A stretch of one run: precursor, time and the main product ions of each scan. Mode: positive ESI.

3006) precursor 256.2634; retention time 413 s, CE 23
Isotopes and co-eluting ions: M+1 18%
m/z	相対強度 (%)
256.263	100

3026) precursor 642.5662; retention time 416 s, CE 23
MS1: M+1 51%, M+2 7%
m/z	相対強度 (%)
157.128	53
178.965	48
184.094	52
191.107	84
228.966	100
361.358	52
425.359	53

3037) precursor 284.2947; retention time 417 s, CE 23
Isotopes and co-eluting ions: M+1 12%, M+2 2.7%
m/z	相対強度 (%)
284.294	100

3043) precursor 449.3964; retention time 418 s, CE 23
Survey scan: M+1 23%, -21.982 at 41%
m/z	相対強度 (%)
68.062	1
71.055	1
224.135	1
228.965	3
334.795	1
418.281	1
449.396	100

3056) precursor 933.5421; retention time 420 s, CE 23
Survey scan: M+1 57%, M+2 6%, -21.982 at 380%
m/z	相対強度 (%)
286.990	21
649.271	1
933.542	100

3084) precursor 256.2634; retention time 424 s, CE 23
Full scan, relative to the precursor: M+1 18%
m/z	相対強度 (%)
256.263	100

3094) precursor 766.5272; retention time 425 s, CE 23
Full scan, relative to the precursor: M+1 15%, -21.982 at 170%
m/z	相対強度 (%)
184.073	8
264.269	1
583.469	3
623.503	8
624.506	14
625.509	100
626.513	1
707.461	4

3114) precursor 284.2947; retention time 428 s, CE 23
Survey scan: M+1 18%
m/z	相対強度 (%)
284.294	100

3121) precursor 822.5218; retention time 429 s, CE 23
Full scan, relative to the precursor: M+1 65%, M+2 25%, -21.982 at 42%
m/z	相対強度 (%)
86.096	2
146.982	3
184.073	5
228.962	1
549.488	1
571.469	8
681.540	4
695.461	30
754.534	100
755.538	4
763.456	2
779.519	1
822.534	12

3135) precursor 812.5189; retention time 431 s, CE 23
m/z	相対強度 (%)
120.966	5
164.008	12
184.073	7
207.998	100
341.305	2
441.238	1
605.549	24
627.532	28
649.517	5
671.500	45
672.503	2
689.509	2
695.461	5
725.507	12
754.535	15
769.476	37
770.481	2
812.527	66

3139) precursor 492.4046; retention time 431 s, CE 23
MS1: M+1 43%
m/z	相対強度 (%)
90.982	35
116.894	34
132.995	38
135.080	61
144.077	38
202.066	78
209.118	54
228.970	100
283.784	33
319.140	39

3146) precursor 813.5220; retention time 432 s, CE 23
m/z	相対強度 (%)
120.966	4
164.008	9
184.073	6
207.998	100
209.002	7
228.962	1
341.304	1
605.551	3
606.553	24
627.532	2
628.536	21
629.549	8
646.546	1
650.522	2
671.498	2
672.504	26
690.513	2
696.464	2
725.511	1
726.512	10
755.538	8
769.481	2
770.480	22

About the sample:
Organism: Homo sapiens
Mass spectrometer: Thermo Orbitrap Exploris 240
Sample: treatment: HCMV infection (TB40/E-GFP); time: 24 hours post infection; material: cultured fibroblast cells; strain: HFF-hTERT fibroblasts; sample source: Primary human fibroblast cells (HFF)
Study: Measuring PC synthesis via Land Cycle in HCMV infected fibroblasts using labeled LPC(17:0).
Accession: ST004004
